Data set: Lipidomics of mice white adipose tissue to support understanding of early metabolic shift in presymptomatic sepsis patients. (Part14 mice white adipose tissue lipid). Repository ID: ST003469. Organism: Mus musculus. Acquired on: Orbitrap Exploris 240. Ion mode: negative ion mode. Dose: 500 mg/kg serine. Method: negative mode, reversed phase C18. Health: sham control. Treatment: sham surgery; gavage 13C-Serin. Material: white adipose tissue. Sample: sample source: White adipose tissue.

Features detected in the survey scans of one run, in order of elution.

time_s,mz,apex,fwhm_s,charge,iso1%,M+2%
787,892.178,1.6e5,3,-,-,-
787,242.943,6.7e5,66,-,-,-
787,683.172,5.8e5,4,-,-,-
787,1179.181,5.8e5,3,1,44,-
787,684.173,4.4e5,4,1,69,-
787,1231.203,4.4e5,6,-,-,-
787,1233.200,2.1e5,5,-,-,-
787,1351.136,1.5e5,3,-,-,-
787,1151.188,1.5e5,8,-,-,-
788,743.139,1.6e5,6,-,-,-
789,1238.143,7.3e5,8,1,95,-
789,1229.204,3.5e5,8,-,-,-
789,752.559,2.8e5,3,-,-,-
790,858.622,1.1e6,6,1,51,-
790,1216.104,9.4e5,6,1,79,95
790,1144.158,5.3e5,6,1,108,-
790,877.204,4.0e5,6,-,-,-
790,227.492,3.4e5,5,-,-,-
791,203.074,1.3e6,5,-,-,-
791,1125.267,1.1e6,5,1,113,90
791,937.110,9.5e5,8,-,-,-
791,201.071,7.9e5,5,-,-,-
791,803.196,7.2e5,5,1,75,-
791,878.216,6.9e5,5,1,64,-
791,227.495,6.6e5,5,-,-,-
791,877.216,5.5e5,6,-,-,-
791,636.557,1.1e6,3,-,-,-
791,1163.216,9.9e5,4,-,-,-
791,1214.104,6.1e5,4,1,91,-
791,981.117,5.7e5,5,-,-,-
791,1185.124,5.6e5,6,-,-,-
791,310.931,3.9e5,12,-,-,-
792,953.121,1.1e6,6,1,65,74
792,982.118,8.5e5,5,1,70,-
792,874.512,7.2e5,5,-,-,-
792,1194.156,6.5e5,7,-,-,-
792,880.530,5.8e5,5,-,-,-
792,1156.195,4.5e5,6,-,-,-
792,936.112,8.8e5,5,-,-,-
792,921.151,7.3e5,3,-,-,-
793,938.110,7.0e5,5,-,-,-
793,779.488,3.4e5,3,-,-,-
793,288.936,2.7e5,8,-,-,-
794,770.571,1.1e6,5,1,56,-
794,707.528,8.8e5,5,-,-,-
794,952.157,2.8e5,8,-,-,-
794,843.659,9.8e5,5,1,58,-
794,1223.184,6.3e5,12,1,79,-
794,997.076,4.4e5,2,-,-,-
794,788.385,3.1e5,3,-,-,-
794,778.356,3.0e5,4,-,-,-
794,764.560,2.9e5,3,-,-,-
794,1012.137,1.9e5,4,-,-,-
795,995.076,3.8e5,3,1,93,-
795,1201.113,3.7e5,3,-,-,-
795,780.353,3.6e5,4,-,-,-
795,372.901,2.3e5,9,-,-,-
796,885.632,3.6e5,4,1,49,-
796,1200.117,2.7e5,3,-,-,-
796,493.242,2.4e5,12,-,-,-
796,1203.124,2.3e5,5,-,-,-
796,210.950,1.9e5,6,-,-,-
796,794.570,1.9e5,3,-,-,-
796,256.955,1.6e5,7,-,-,-
796,1291.169,7.8e5,14,-,-,-
796,1289.171,7.2e5,13,-,-,-
796,1222.185,5.5e5,7,-,-,-
796,1172.083,3.5e5,4,-,-,-
796,1057.224,3.3e5,4,1,87,61
796,593.122,2.9e5,5,-,-,-
796,857.674,2.3e5,3,1,58,-
797,875.685,7.8e5,4,1,56,15
797,949.164,4.7e5,7,-,-,-
797,1211.155,4.1e5,12,-,-,-
797,1039.209,2.9e5,6,1,86,-
797,1369.184,1.8e5,5,-,-,-
798,1032.192,6.4e5,3,1,52,34
798,950.165,4.9e5,6,-,-,-
798,1084.187,3.9e5,5,-,-,-
798,1110.118,2.9e5,5,-,-,-
798,1295.165,2.4e5,5,-,-,-
798,1292.169,6.8e5,13,1,75,-
798,849.670,2.6e5,5,1,44,-
798,1043.191,2.5e5,6,1,66,-
798,1186.135,1.8e5,5,-,-,-
798,239.949,1.6e5,7,-,-,-
799,1290.172,7.1e5,14,-,-,-
799,1240.166,3.1e5,12,-,-,-
799,1160.165,1.7e5,10,-,-,-
800,1213.154,4.9e5,19,-,-,-
800,688.588,3.7e5,3,-,-,-
800,219.845,3.1e5,5,-,-,-
800,502.137,2.4e5,12,-,-,-
800,215.868,2.1e5,4,-,-,-
800,225.897,2.0e5,7,-,-,-
800,205.840,1.8e5,17,-,-,-
800,221.842,1.8e5,14,-,-,-
800,206.973,1.2e6,21,-,-,-
800,737.557,3.4e5,3,-,-,-
800,1098.206,2.6e5,5,-,-,-
